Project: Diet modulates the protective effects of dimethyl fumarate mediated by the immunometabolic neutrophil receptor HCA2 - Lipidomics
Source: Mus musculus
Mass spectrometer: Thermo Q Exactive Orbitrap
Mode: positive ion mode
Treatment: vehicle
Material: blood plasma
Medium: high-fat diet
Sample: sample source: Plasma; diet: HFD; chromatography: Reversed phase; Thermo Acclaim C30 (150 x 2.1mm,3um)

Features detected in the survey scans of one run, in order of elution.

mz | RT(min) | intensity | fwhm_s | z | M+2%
806.7220 | 20.03 | 5.0e6 | 13 | 1 | -
1854.4647 | 20.03 | 4.1e6 | 34 | 1 | -
1019.7282 | 20.03 | 3.3e6 | 13 | 1 | -
1155.6993 | 20.03 | 1.7e6 | 16 | 1 | -
863.7084 | 20.07 | 7.2e6 | 13 | - | -
1076.9176 | 20.07 | 2.8e6 | 19 | - | -
587.5018 | 20.07 | 2.0e6 | 11 | - | -
934.7833 | 20.12 | 8.4e6 | 16 | 1 | -
1909.5213 | 20.12 | 2.0e6 | 11 | - | -
1794.4694 | 20.12 | 1.5e6 | 16 | - | -
943.7133 | 20.16 | 8.1e6 | 11 | 1 | -
1852.5371 | 20.16 | 7.3e6 | 21 | 1 | 66
1878.5522 | 20.16 | 6.8e6 | 11 | 1 | -
1883.5055 | 20.16 | 6.7e6 | 19 | 1 | 45
1049.8979 | 20.16 | 2.6e6 | 19 | 1 | -
1131.7016 | 20.16 | 1.5e6 | 11 | - | -
1014.8326 | 20.16 | 1.1e6 | 16 | - | -
964.8086 | 20.20 | 8.9e6 | 13 | 1 | 13
1704.4278 | 20.20 | 8.1e6 | 8 | - | -
897.6998 | 20.20 | 7.8e6 | 11 | - | -
1699.4723 | 20.20 | 5.9e6 | 11 | 1 | -
963.8091 | 20.20 | 5.6e6 | 16 | - | -
995.7284 | 20.20 | 4.7e6 | 13 | 1 | -
960.7992 | 20.20 | 4.6e6 | 19 | 1 | -
1075.9140 | 20.20 | 3.5e6 | 19 | - | -
897.6550 | 20.20 | 2.9e6 | 8 | - | -
768.7073 | 20.25 | 1.1e7 | 11 | - | -
829.7268 | 20.30 | 1.1e7 | 11 | - | -
939.8115 | 20.39 | 9.8e6 | 15 | - | -
940.8091 | 20.39 | 9.4e6 | 23 | 1 | -
649.5180 | 20.39 | 9.0e6 | 15 | 1 | -
874.8654 | 20.39 | 4.2e6 | 12 | - | -
872.8848 | 20.43 | 7.3e6 | 12 | - | -
945.7152 | 20.43 | 4.6e6 | 23 | - | -
915.7979 | 20.43 | 4.3e6 | 12 | - | -
1855.5615 | 20.43 | 3.5e6 | 28 | 1 | -
893.7001 | 20.47 | 4.6e6 | 20 | 1 | -
919.7130 | 20.47 | 4.3e6 | 28 | 1 | -
971.7303 | 20.47 | 4.1e6 | 23 | - | -
979.7687 | 20.50 | 7.3e6 | 34 | 1 | -
1005.7886 | 20.50 | 7.2e6 | 15 | 1 | -
808.7387 | 20.50 | 4.6e6 | 12 | 1 | -
1860.5130 | 20.50 | 3.1e6 | 28 | 1 | -
1862.5335 | 20.54 | 1.0e7 | 13 | 1 | 59
1747.4789 | 20.54 | 5.9e6 | 10 | - | -
563.5030 | 20.54 | 5.6e6 | 10 | - | -
653.5490 | 20.54 | 5.6e6 | 13 | 1 | -
587.5031 | 20.54 | 4.9e6 | 10 | - | -
561.4871 | 20.54 | 4.9e6 | 12 | - | -
892.7431 | 20.54 | 4.3e6 | 10 | - | -
1798.4989 | 20.54 | 4.0e6 | 10 | - | -
1888.5463 | 20.54 | 3.1e6 | 12 | - | -
992.8432 | 20.54 | 2.5e6 | 10 | - | -
537.4877 | 20.54 | 1.6e6 | 12 | - | -
1857.5830 | 20.59 | 9.0e6 | 13 | 1 | 85
966.8239 | 20.59 | 6.9e6 | 10 | 1 | -
1077.9290 | 20.59 | 6.5e6 | 13 | 1 | 28
965.8268 | 20.59 | 4.4e6 | 13 | - | -
997.7420 | 20.59 | 4.1e6 | 10 | 1 | -
1793.5500 | 20.59 | 3.6e6 | 13 | 1 | -
589.5189 | 20.59 | 3.5e6 | 13 | 1 | -
1883.5952 | 20.59 | 3.5e6 | 13 | 1 | -
962.8140 | 20.59 | 2.6e6 | 13 | 1 | -
1820.5684 | 20.59 | 1.2e6 | 13 | - | -
982.7917 | 20.63 | 7.1e6 | 8 | 1 | -
1767.5326 | 20.63 | 5.7e6 | 26 | 1 | 95
1051.9139 | 20.63 | 4.6e6 | 28 | 1 | -
958.7841 | 20.63 | 2.6e6 | 10 | - | -
796.7373 | 20.72 | 9.2e6 | 16 | 1 | -
1003.8495 | 20.77 | 1.0e7 | 24 | - | -
848.6857 | 20.77 | 5.2e6 | 16 | - | -
874.9016 | 20.81 | 9.6e6 | 13 | - | -
629.5491 | 20.81 | 8.6e6 | 13 | 1 | -
942.8269 | 20.81 | 6.6e6 | 19 | - | -
1028.8599 | 20.85 | 5.4e6 | 27 | 1 | -
895.7173 | 20.85 | 4.3e6 | 16 | - | -
947.7271 | 20.85 | 4.2e6 | 16 | - | -
973.7392 | 20.85 | 3.4e6 | 16 | - | -
653.5505 | 20.90 | 1.1e7 | 14 | - | -
1835.5942 | 20.90 | 1.0e7 | 19 | 1 | 71
1840.5499 | 20.90 | 7.3e6 | 11 | - | -
1842.5590 | 20.90 | 7.2e6 | 11 | - | -
1745.5502 | 20.90 | 4.4e6 | 14 | - | -
688.6019 | 20.90 | 4.1e6 | 14 | 1 | -
1771.5672 | 20.90 | 3.4e6 | 8 | - | -
1773.5725 | 20.90 | 2.7e6 | 8 | - | -
589.5186 | 20.94 | 7.6e6 | 11 | - | -
956.8426 | 20.94 | 4.9e6 | 11 | - | -
591.5341 | 20.94 | 4.7e6 | 11 | - | -
964.8330 | 20.94 | 3.4e6 | 14 | 1 | -
911.8029 | 20.94 | 3.1e6 | 22 | - | -
967.8486 | 20.94 | 2.6e6 | 19 | - | -
940.8302 | 20.99 | 9.6e6 | 17 | - | -
968.8483 | 20.99 | 2.6e6 | 14 | - | -
615.5348 | 20.99 | 2.3e6 | 14 | - | -
1812.6048 | 21.04 | 8.5e6 | 19 | - | -
1604.3548 | 21.04 | 7.1e6 | 11 | 1 | 81
1817.5501 | 21.04 | 6.1e6 | 16 | 1 | 91
1844.5734 | 21.04 | 1.8e6 | 17 | - | -
860.7773 | 21.08 | 9.3e6 | 14 | - | -
